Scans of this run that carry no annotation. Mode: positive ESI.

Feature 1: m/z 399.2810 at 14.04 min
mz,intensity
192.098,72
192.105,72
199.074,92
217.102,72
245.049,100
249.140,72
382.204,88

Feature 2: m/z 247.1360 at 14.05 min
mz,intensity
107.056,5
107.062,6
124.087,100
141.007,5
141.014,15
148.082,5
149.086,5
178.157,8
182.087,5
190.109,8
201.049,28
206.113,5
206.193,6
207.039,23

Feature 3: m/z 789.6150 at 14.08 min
mz,intensity
211.097,3
286.112,3
291.162,4
491.376,3
493.412,3
591.371,3
622.207,3
730.604,3
772.607,3
773.585,3
775.062,3
783.519,3
789.624,100

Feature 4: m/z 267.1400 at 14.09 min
mz,intensity
62.964,5
80.975,10
95.081,6
98.985,100
235.085,5

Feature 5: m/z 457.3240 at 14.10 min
mz,intensity
135.079,65
143.006,71
183.136,88
275.117,100
417.242,71

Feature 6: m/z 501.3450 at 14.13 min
mz,intensity
165.035,14
277.153,10
277.164,12
295.175,100
319.189,10
413.330,15
501.345,23

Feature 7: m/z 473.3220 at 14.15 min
mz,intensity
212.951,90
252.235,60
447.269,100
453.256,67

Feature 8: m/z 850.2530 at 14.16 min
mz,intensity
221.090,6
223.066,11
281.053,20
297.081,16
341.016,11
355.068,59
356.079,13
371.101,100
372.096,9
429.091,28
430.087,8
445.118,30
445.137,9
446.129,16

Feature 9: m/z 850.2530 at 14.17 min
mz,intensity
223.064,13
281.050,13
297.081,6
341.014,12
355.070,83
356.073,23
371.101,100
372.104,22
429.085,18
429.102,11
430.100,7
445.119,35
446.121,16
503.114,7

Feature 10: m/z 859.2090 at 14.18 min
mz,intensity
203.174,1
219.030,1
441.299,3
442.205,1
514.349,1
640.737,1
647.371,1
675.591,1
730.764,1
737.489,1
778.940,1
819.702,1
851.517,2
859.206,100

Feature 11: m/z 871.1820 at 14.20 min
mz,intensity
88.071,5
279.165,20
281.843,4
449.328,10
586.384,4
747.931,4
807.742,4
871.188,100

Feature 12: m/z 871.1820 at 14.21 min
mz,intensity
510.958,5
745.236,4
814.116,5
861.013,4
871.186,100

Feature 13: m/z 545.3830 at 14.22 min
mz,intensity
241.247,47
323.116,47
400.295,47
437.166,100
517.287,58

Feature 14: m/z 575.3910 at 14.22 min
mz,intensity
129.055,60
191.101,62
235.163,65
490.363,50
529.269,100
529.436,62
530.309,57

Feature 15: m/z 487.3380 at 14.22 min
mz,intensity
265.230,100
322.046,47
397.285,35
407.687,37
478.220,63

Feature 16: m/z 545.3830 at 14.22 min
mz,intensity
257.119,75
303.228,75
359.218,71
425.265,68
461.084,68
501.288,71
518.269,79
529.332,100

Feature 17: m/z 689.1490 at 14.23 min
mz,intensity
149.062,5
223.086,6
308.240,6
343.028,8
345.017,6
360.085,7
431.087,6
433.083,12
434.083,8
435.087,6
494.068,7
648.525,10
661.396,6
689.147,100

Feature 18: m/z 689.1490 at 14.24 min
mz,intensity
222.087,6
281.057,5
289.929,3
295.103,3
344.029,5
346.025,3
357.060,4
373.126,5
432.086,16
433.074,6
622.293,4
626.970,3
661.422,8
689.156,100

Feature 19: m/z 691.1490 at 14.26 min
mz,intensity
207.149,5
291.221,5
413.263,6
435.097,7
487.319,7
609.969,5
644.494,6
658.648,7
678.184,5
691.155,100

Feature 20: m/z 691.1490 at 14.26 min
mz,intensity
117.090,7
320.036,5
331.713,9
390.261,5
407.328,6
546.274,7
617.500,5
673.620,6
691.149,100

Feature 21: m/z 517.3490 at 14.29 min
mz,intensity
100.078,45
208.984,45
306.068,100
385.274,43
460.264,57
475.156,57

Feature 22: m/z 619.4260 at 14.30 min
mz,intensity
88.985,16
177.114,19
239.236,33
333.167,14
494.416,19
574.023,14
602.375,14
619.421,100

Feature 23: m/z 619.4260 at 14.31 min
mz,intensity
109.093,38
317.162,100
544.551,62

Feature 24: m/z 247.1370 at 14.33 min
mz,intensity
83.056,5
88.022,4
107.066,8
119.086,4
124.084,47
124.090,100
148.082,7
150.091,5
165.111,8
187.089,5
188.099,4
201.055,9
207.035,11
207.046,12

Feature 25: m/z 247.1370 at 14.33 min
mz,intensity
67.051,3
83.063,4
107.056,3
124.089,100
125.090,21
129.070,4
141.008,4
145.072,4
148.089,23
165.116,10
190.999,3
205.105,4
207.030,8
219.063,4

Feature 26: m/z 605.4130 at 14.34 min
mz,intensity
97.097,50
205.027,50
251.206,40
389.261,100
454.171,52

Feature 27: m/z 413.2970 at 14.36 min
mz,intensity
113.064,51
145.099,49
175.033,49
245.229,54
270.107,100
287.173,44
326.004,63
395.188,71

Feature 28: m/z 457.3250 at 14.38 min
mz,intensity
55.053,75
122.924,52
141.087,37
163.080,52
202.071,44
251.162,100
287.165,87
357.149,35
412.185,35
416.250,44
455.439,37

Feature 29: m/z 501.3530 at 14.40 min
mz,intensity
135.077,42
165.034,28
187.083,21
277.163,80
281.253,24
295.180,100
295.252,19
295.316,21
311.103,31
431.092,19
460.945,27
465.284,25

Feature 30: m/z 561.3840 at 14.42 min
mz,intensity
144.926,62
273.149,66
381.088,66
430.237,56
439.805,88
439.823,66
445.151,100
480.942,78

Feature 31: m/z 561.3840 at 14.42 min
mz,intensity
87.044,14
195.124,16
210.065,15
257.105,16
341.010,18
457.312,14
476.977,19
515.285,14
543.497,15
561.380,100

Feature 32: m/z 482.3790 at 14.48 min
mz,intensity
89.060,6
103.049,14
133.085,6
143.082,5
177.119,10
278.775,5
291.096,6
315.164,31
315.190,6
358.235,5
395.189,6
441.287,21
441.304,100
442.311,5

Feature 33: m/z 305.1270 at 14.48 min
mz,intensity
91.057,24
116.993,42
176.099,100
206.182,23
245.101,20
246.227,39
247.137,27
265.021,23

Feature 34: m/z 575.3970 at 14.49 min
mz,intensity
319.182,84
457.302,84
470.879,100
550.711,84

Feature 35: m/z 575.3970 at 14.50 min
mz,intensity
159.996,45
195.130,100
219.102,32
284.790,27
359.104,35
470.372,36
501.309,27
531.424,36

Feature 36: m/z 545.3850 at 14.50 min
mz,intensity
189.058,22
349.182,7
356.148,9
419.274,12
464.984,10
545.392,100

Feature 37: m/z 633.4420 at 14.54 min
mz,intensity
285.305,100
349.197,69
377.191,69
456.141,69

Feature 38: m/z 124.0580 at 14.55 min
mz,intensity
66.030,6
81.056,8
83.060,100
83.067,14
107.060,28
107.068,6
109.078,5

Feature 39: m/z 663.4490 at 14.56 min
mz,intensity
283.178,28
331.144,23
531.458,100
562.953,32
607.409,35
608.389,43
623.426,31

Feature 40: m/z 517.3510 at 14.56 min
mz,intensity
100.114,77
141.097,88
156.059,100
245.096,73
301.136,85
303.106,69
341.201,85
403.221,73
418.244,100
444.342,77

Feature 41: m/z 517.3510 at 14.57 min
mz,intensity
331.212,91
446.058,100
472.266,86
472.508,100

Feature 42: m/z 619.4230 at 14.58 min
mz,intensity
224.151,53
261.173,47
357.222,87
466.301,50
493.332,100
536.438,53
574.409,61
575.767,47
576.290,47

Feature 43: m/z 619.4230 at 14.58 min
mz,intensity
219.011,6
333.168,6
557.482,6
619.431,100

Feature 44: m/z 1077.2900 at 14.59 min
mz,intensity
208.030,50
221.088,47
371.110,47
372.125,58
373.108,55
374.097,50
462.093,53
582.117,47
606.768,100
893.076,55
965.031,47
1031.162,76
1036.936,58

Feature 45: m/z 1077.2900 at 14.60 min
mz,intensity
297.093,92
315.747,100
372.106,92
446.128,75
449.101,75
738.159,75
1030.513,75
1059.771,87

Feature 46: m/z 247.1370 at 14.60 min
mz,intensity
95.048,3
107.064,8
124.087,100
125.087,6
135.116,3
136.090,3
136.106,2
148.087,18
149.102,3
160.116,3
164.143,3
165.108,6
165.137,2
226.247,4

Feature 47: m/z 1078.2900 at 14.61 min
mz,intensity
415.219,100
881.322,81
932.454,89
998.440,70
1043.259,67

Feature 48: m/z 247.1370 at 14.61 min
mz,intensity
80.950,3
83.065,6
84.070,5
118.965,4
124.087,100
125.087,7
125.095,7
141.010,13
148.079,5
149.090,4
165.117,4
189.117,4
203.080,5
207.025,6

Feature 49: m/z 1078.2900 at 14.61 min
mz,intensity
222.081,4
231.058,4
357.066,4
429.103,9
631.516,4
699.676,4
768.979,4
906.170,4
996.933,5
1018.601,5
1071.881,4
1078.284,100

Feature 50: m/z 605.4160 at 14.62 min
mz,intensity
204.016,19
253.065,4
437.217,4
522.961,5
567.488,4
581.377,4
605.425,100

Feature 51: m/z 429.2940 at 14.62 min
mz,intensity
133.984,90
266.100,100

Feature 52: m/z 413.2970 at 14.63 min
mz,intensity
100.084,85
202.055,100
217.098,67
244.928,74

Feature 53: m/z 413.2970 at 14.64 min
mz,intensity
123.022,47
151.035,47
173.020,50
237.119,68
241.011,79
243.082,55
287.091,92
315.112,100
326.962,47
327.078,47
396.149,53

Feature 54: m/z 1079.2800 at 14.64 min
mz,intensity
335.220,32
371.103,33
375.098,100
434.111,39
448.103,37
580.194,53
674.395,32
722.704,40
801.705,47
875.903,39
1038.992,33

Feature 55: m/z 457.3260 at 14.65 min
mz,intensity
85.101,47
135.087,50
262.071,50
316.169,100
327.228,61
332.996,47

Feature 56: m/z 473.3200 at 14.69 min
mz,intensity
112.952,32
177.129,33
317.974,35
331.203,54
389.238,29
390.965,100
397.241,81
427.249,29
447.257,33

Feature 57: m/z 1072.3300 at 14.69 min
mz,intensity
223.068,13
281.056,13
297.088,15
341.025,16
355.076,100
371.088,18
371.107,32
371.117,16
429.088,54
429.105,12
430.100,23
445.121,63
503.117,19
548.107,16

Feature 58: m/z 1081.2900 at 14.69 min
mz,intensity
666.949,100
889.243,60

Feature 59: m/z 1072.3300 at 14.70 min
mz,intensity
223.061,17
281.052,9
341.019,11
355.074,48
369.119,6
371.101,100
372.101,23
373.102,8
429.089,26
430.098,25
445.124,74
595.150,9
751.413,6
1050.721,9

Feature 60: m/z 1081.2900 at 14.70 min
mz,intensity
255.060,76
708.476,66
815.245,79
886.879,100
1014.095,72
1040.948,97
1076.378,93

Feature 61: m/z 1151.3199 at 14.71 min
mz,intensity
295.106,50
371.104,27
373.101,30
374.088,30
575.040,27
603.437,94
1105.718,50
1151.320,100

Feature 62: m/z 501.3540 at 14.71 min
mz,intensity
135.083,98
201.025,45
247.042,34
273.104,28
277.164,30
295.163,28
295.179,100
301.190,44
319.153,45
423.172,33
457.204,39

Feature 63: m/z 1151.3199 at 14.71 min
mz,intensity
431.089,25
508.118,22
549.119,26
582.137,18
604.489,25
724.504,21
780.145,37
782.876,18
850.492,22
938.351,34
1089.704,100
1114.655,69
1128.310,21
1151.323,77

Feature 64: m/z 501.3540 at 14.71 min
mz,intensity
135.084,42
213.068,37
277.166,94
295.168,100
307.156,50
461.365,37

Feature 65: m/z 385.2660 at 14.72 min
mz,intensity
97.098,49
107.967,58
213.129,40
233.077,53
259.947,40
274.129,62
309.902,53
385.266,100

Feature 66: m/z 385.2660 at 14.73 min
mz,intensity
165.097,70
221.153,56
247.134,43
251.178,51
267.157,34
317.129,38
323.178,34
385.269,100

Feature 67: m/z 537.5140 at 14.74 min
mz,intensity
203.067,5
254.242,6
255.254,5
255.942,5
281.049,9
281.294,34
282.282,100
282.299,15
299.308,39
300.292,4
300.313,11
489.486,5
497.299,4
501.417,4

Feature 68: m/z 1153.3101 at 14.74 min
mz,intensity
433.086,7
588.938,8
608.259,9
793.565,8
802.919,10
875.664,6
1112.904,7
1134.965,11
1153.311,100

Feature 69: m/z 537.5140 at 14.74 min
mz,intensity
281.296,56
281.310,8
282.281,100
282.297,13
283.283,23
299.298,13
299.310,15
300.289,4
300.310,9
310.318,8
311.323,7
371.163,4
386.190,5
435.284,6

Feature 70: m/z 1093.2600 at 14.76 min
mz,intensity
866.907,67
952.069,100
966.754,81
1075.685,74
1078.726,67

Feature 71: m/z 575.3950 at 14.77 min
mz,intensity
195.131,89
219.005,73
343.080,45
463.463,48
534.941,100
564.542,45

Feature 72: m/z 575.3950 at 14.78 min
mz,intensity
195.128,63
233.078,54
321.021,54
417.182,51
488.966,66
522.027,100
529.397,51
531.385,57
558.260,51

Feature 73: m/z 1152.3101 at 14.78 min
mz,intensity
290.835,71
445.129,81
678.734,100
801.662,71

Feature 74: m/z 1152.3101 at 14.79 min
mz,intensity
345.199,9
355.064,6
444.971,8
599.132,7
898.049,6
915.931,6
943.076,7
984.296,6
1111.932,6
1152.304,100

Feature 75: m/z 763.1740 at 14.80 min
mz,intensity
221.084,22
223.081,8
254.159,7
266.999,8
283.041,15
283.059,14
418.025,11
433.090,11
447.101,11
506.137,10
507.104,8
535.457,7
672.527,8
763.170,100

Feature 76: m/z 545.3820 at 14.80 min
mz,intensity
113.067,36
342.140,36
366.296,100
504.500,62
517.313,48
536.075,40

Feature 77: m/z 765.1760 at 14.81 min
mz,intensity
157.086,4
307.197,4
351.862,9
561.355,3
583.285,4
739.844,4
765.180,100

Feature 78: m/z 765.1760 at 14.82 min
mz,intensity
152.112,5
237.054,7
277.215,4
287.059,4
333.199,6
359.083,4
409.259,4
453.797,5
456.884,4
519.144,6
563.298,4
708.507,5
751.734,4
765.178,100

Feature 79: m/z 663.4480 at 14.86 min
mz,intensity
107.032,59
117.089,34
131.086,34
235.057,78
251.115,45
407.241,33
436.939,100
495.287,36
552.323,48
571.338,34
580.974,33

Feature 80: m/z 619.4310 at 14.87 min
mz,intensity
618.574,7
619.438,100
619.457,44
619.776,5

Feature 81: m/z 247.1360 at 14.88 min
mz,intensity
83.060,2
107.061,5
124.087,100
125.087,4
128.071,2
141.005,2
142.011,2
148.089,15
163.105,2
189.102,2
201.050,3
207.035,7
207.046,4

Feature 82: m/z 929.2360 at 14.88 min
mz,intensity
279.150,1
335.321,1
342.019,1
357.073,1
373.107,1
375.093,1
431.091,1
589.370,1
724.796,1
851.539,1
929.229,100

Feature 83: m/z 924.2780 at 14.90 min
mz,intensity
223.063,10
281.051,14
297.087,11
341.021,11
355.072,47
356.064,5
371.103,100
372.101,32
429.089,64
430.084,13
430.098,9
445.115,26
445.138,18
446.132,22

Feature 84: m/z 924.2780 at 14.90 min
mz,intensity
281.054,15
297.092,7
355.071,41
356.068,14
371.103,100
372.096,31
429.082,30
429.100,27
430.085,14
445.118,31
445.137,17
446.121,9
503.124,7
519.161,11

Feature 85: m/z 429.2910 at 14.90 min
mz,intensity
216.155,100
261.128,68
383.217,89
399.463,68
426.319,64

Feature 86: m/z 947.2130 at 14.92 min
mz,intensity
151.151,17
304.148,14
634.146,14
677.664,24
721.928,60
855.096,14
885.742,14
929.400,15
947.225,100

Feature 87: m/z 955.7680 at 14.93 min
mz,intensity
116.118,2
373.101,1
464.058,1
475.451,1
534.042,1
589.447,1
657.503,1
740.152,1
751.022,1
854.382,2
868.650,2
955.762,100

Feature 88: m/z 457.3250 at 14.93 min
mz,intensity
143.088,30
193.053,31
227.092,30
231.072,52
345.951,39
376.841,100

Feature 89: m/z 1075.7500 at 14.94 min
mz,intensity
282.052,89
299.075,74
346.032,96
347.160,85
357.074,67
430.087,100
447.131,74
455.403,93
886.472,70
892.564,67

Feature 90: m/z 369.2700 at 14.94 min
mz,intensity
109.020,71
137.057,77
176.084,65
179.066,77
183.101,65
217.041,65
228.092,68
249.140,71
263.155,68
293.039,71
307.180,65
327.968,68
328.963,100
329.250,74

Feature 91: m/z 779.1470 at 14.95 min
mz,intensity
156.953,9
231.102,7
246.804,4
436.082,11
696.054,4
746.478,10
779.145,100

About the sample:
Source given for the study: cover crops
Preparation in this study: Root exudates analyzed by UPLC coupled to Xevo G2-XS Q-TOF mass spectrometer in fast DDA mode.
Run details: material: root exudate
Data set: CoverCrop RootExudates LCMS/MS DDA
MassIVE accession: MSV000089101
